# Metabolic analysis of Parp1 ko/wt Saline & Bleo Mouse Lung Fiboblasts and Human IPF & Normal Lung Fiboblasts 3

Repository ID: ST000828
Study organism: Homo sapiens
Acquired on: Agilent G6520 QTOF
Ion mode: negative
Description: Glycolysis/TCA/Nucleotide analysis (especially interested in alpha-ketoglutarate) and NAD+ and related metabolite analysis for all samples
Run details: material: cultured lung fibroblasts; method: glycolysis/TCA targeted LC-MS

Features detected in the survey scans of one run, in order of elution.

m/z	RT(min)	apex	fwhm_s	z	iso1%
271.083	7.17	6.9e2	12	-	-
325.014	7.17	6.3e2	9	-	-
377.083	7.17	6.0e2	21	-	-
1007.990	7.18	9.0e2	9	-	-
269.248	7.18	7.7e2	11	-	-
249.974	7.20	5.8e2	23	-	-
600.317	7.20	5.8e2	8	-	-
253.217	7.25	1.5e3	35	-	-
968.999	7.25	7.4e2	34	-	-
263.053	7.27	1.2e3	23	-	-
235.179	7.27	9.4e2	11	-	-
151.043	7.27	8.0e2	13	-	-
734.528	7.28	7.1e2	12	-	-
121.032	7.32	1.3e3	28	-	-
305.023	7.32	1.0e3	9	-	-
1008.001	7.33	8.9e2	23	-	-
748.524	7.33	5.7e2	79	-	-
269.245	7.35	8.6e2	34	-	-
780.028	7.37	1.1e3	59	-	-
208.933	7.37	8.2e2	13	-	-
994.040	7.37	6.9e2	9	-	-
968.992	7.37	5.8e2	9	-	-
180.033	7.38	7.8e2	11	-	-
305.249	7.38	7.3e2	12	-	-
152.931	7.38	6.5e2	6	-	-
227.995	7.38	6.4e2	14	-	-
209.070	7.38	6.0e2	15	-	-
1031.013	7.40	8.6e2	111	-	-
183.009	7.40	7.2e2	11	-	-
265.149	7.40	6.3e2	19	-	-
1006.980	7.42	5.8e2	10	-	-
279.230	7.43	6.1e2	65	-	-
176.046	7.47	1.3e3	7	-	-
239.078	7.47	8.6e2	7	-	-
150.933	7.47	7.4e2	13	-	-
171.100	7.48	9.6e2	38	-	-
347.011	7.48	9.3e2	37	-	-
311.167	7.50	9.6e2	37	-	-
124.991	7.50	7.2e2	22	-	-
152.934	7.50	6.4e2	11	-	-
199.168	7.52	8.3e2	13	-	-
271.085	7.52	8.1e2	14	-	-
158.125	7.53	1.2e3	15	-	-
177.040	7.53	6.8e2	23	-	-
357.218	7.55	6.6e2	19	-	-
129.088	7.57	1.4e3	26	-	-
469.943	7.57	6.0e2	12	-	-
223.018	7.58	7.1e2	20	-	-
329.191	7.60	1.6e3	14	-	-
150.934	7.62	7.4e2	8	-	-
340.998	7.62	6.6e2	4	-	-
151.044	7.63	1.2e3	17	-	-
263.051	7.63	9.3e2	14	-	-
185.152	7.63	7.2e2	15	-	-
423.096	7.63	7.1e2	7	-	-
280.977	7.63	5.9e2	9	-	-
1005.975	7.65	1.4e3	9	-	-
305.015	7.65	9.2e2	12	-	-
885.555	7.65	9.0e2	7	-	-
262.062	7.65	5.7e2	27	-	-
305.021	7.67	7.7e2	15	-	-
265.147	7.67	6.8e2	10	-	-
603.956	7.68	1.1e3	60	-	-
347.006	7.68	9.4e2	23	-	-
884.005	7.68	7.7e2	174	-	-
982.289	7.68	6.8e2	8	-	-
340.994	7.68	6.7e2	7	-	-
242.172	7.68	6.7e2	8	-	-
208.936	7.68	6.6e2	11	-	-
248.042	7.70	1.3e3	31	-	-
242.011	7.70	6.8e2	12	-	-
325.181	7.70	6.1e2	8	-	-
345.002	7.70	5.9e2	12	-	-
253.214	7.72	1.3e3	6	-	-
293.177	7.72	7.6e2	8	-	-
136.033	7.72	6.9e2	20	-	-
209.071	7.73	7.3e2	29	-	-
269.243	7.73	6.9e2	23	-	-
299.001	7.75	9.3e2	72	-	-
181.003	7.75	7.0e2	22	-	-
192.956	7.75	6.5e2	18	-	-
289.101	7.77	1.2e3	23	-	-
311.168	7.77	8.7e2	15	-	-
984.995	7.78	7.2e2	18	-	-
154.945	7.80	1.4e3	76	-	-
263.055	7.80	9.0e2	13	-	-
177.039	7.80	8.6e2	19	-	-
483.168	7.80	6.4e2	18	-	-
199.168	7.83	7.6e2	12	-	-
174.991	7.85	9.3e2	43	-	-
309.110	7.85	8.2e2	17	-	-
1034.990	7.87	6.4e2	96	-	-
293.180	7.88	5.9e2	4	-	-
1151.701	7.90	1.2e3	8	-	-
279.230	7.90	7.3e2	16	-	-
897.018	7.93	1.0e3	154	-	-
263.050	7.93	1.0e3	11	-	-
239.072	7.93	9.6e2	11	-	-
481.961	7.93	7.7e2	32	-	-
1007.999	7.97	1.1e3	62	-	-
579.387	7.97	6.2e2	17	-	-
709.939	7.97	6.1e2	23	-	-
151.043	7.98	9.9e2	11	-	-
994.028	7.98	7.6e2	33	-	-
239.076	8.00	8.3e2	29	-	-
1151.706	8.02	1.8e3	14	1	57
173.116	8.02	1.6e3	27	-	-
325.105	8.02	1.3e3	21	-	-
351.032	8.02	1.2e3	14	-	-
183.003	8.02	1.1e3	25	-	-
148.041	8.02	5.8e2	7	-	-
1050.059	8.03	1.0e3	31	1	37
305.020	8.03	8.3e2	22	-	-
152.932	8.03	7.9e2	51	-	-
203.086	8.05	6.1e2	8	-	-
387.011	8.05	5.9e2	15	-	-
359.084	8.07	1.7e3	14	-	-
116.972	8.07	1.3e3	118	-	-
621.302	8.07	9.2e2	12	-	-
347.010	8.07	6.7e2	31	-	-
379.247	8.08	1.0e3	17	-	-
127.088	8.08	9.7e2	8	-	-
361.081	8.08	6.5e2	11	-	-
311.164	8.10	6.2e2	7	-	-
228.123	8.12	8.8e2	13	-	-
174.988	8.13	7.5e2	9	-	-
305.246	8.13	7.1e2	45	-	-
664.417	8.15	1.4e3	16	1	40
365.071	8.15	7.7e2	12	-	-
233.095	8.17	1.2e3	14	-	-
386.103	8.17	8.2e2	10	-	-
310.111	8.17	6.8e2	9	-	-
757.978	8.17	6.3e2	91	-	-
203.081	8.17	6.2e2	6	-	-
392.184	8.18	1.3e3	9	-	-
168.102	8.18	8.7e2	15	-	-
150.937	8.18	5.9e2	9	-	-
151.043	8.20	8.1e2	36	-	-
269.245	8.20	7.1e2	14	-	-
608.353	8.20	6.5e2	16	-	-
142.020	8.20	5.8e2	36	-	-
968.998	8.22	6.0e2	24	-	-
557.310	8.22	5.8e2	7	-	-
347.005	8.23	8.2e2	18	-	-
984.995	8.23	7.3e2	17	-	-
617.268	8.23	6.8e2	7	-	-
185.149	8.23	6.4e2	8	-	-
270.208	8.25	1.8e3	16	-	-
333.091	8.25	1.5e3	10	-	-
187.060	8.25	1.2e3	13	-	-
864.575	8.25	8.4e2	13	1	54
353.116	8.25	6.8e2	11	-	-
315.191	8.27	1.7e3	13	-	-
174.992	8.27	9.6e2	24	-	-
481.964	8.27	6.5e2	10	-	-
215.030	8.28	1.0e3	7	-	-
150.933	8.28	8.1e2	45	-	-
353.122	8.28	7.2e2	13	-	-
311.170	8.28	7.1e2	16	-	-
185.118	8.30	1.2e3	12	-	-
340.988	8.32	6.9e2	16	-	-
820.546	8.33	1.5e3	9	1	53
187.094	8.33	1.2e3	7	-	-
824.568	8.33	1.0e3	14	1	40
215.162	8.33	7.9e2	22	-	-
1036.059	8.33	6.3e2	11	-	-
154.944	8.35	1.0e3	13	-	-
199.168	8.35	8.1e2	39	-	-
862.561	8.35	7.1e2	13	-	-
349.202	8.37	1.1e3	11	-	-
387.018	8.37	7.4e2	7	-	-
999.021	8.37	6.5e2	9	-	-
794.533	8.38	1.8e3	17	1	48
159.101	8.38	1.2e3	16	-	-
1036.048	8.38	7.9e2	11	-	-
293.177	8.38	7.1e2	52	-	-
353.229	8.40	1.4e3	17	-	-
271.084	8.40	1.1e3	17	-	-
165.978	8.40	7.5e2	16	-	-
832.512	8.42	1.3e3	20	-	-
235.180	8.42	1.3e3	37	-	-
316.118	8.42	6.5e2	8	-	-
792.520	8.42	6.4e2	20	-	-
303.051	8.42	5.8e2	8	-	-
173.112	8.43	1.1e3	11	-	-
797.544	8.43	1.1e3	18	-	-
823.559	8.43	8.4e2	13	-	-
286.102	8.43	6.7e2	47	-	-
1036.065	8.43	6.6e2	11	-	-
173.115	8.45	1.1e3	12	-	-
242.083	8.45	7.7e2	9	-	-
768.522	8.45	6.2e2	20	-	-
242.216	8.45	6.2e2	10	-	-
208.071	8.47	1.4e3	56	-	-
185.013	8.47	9.0e2	11	-	-
164.069	8.47	8.1e2	12	-	-
174.056	8.47	7.1e2	23	-	-
292.069	8.47	6.2e2	9	-	-
815.554	8.48	8.5e2	24	-	-
268.079	8.48	8.3e2	14	-	-
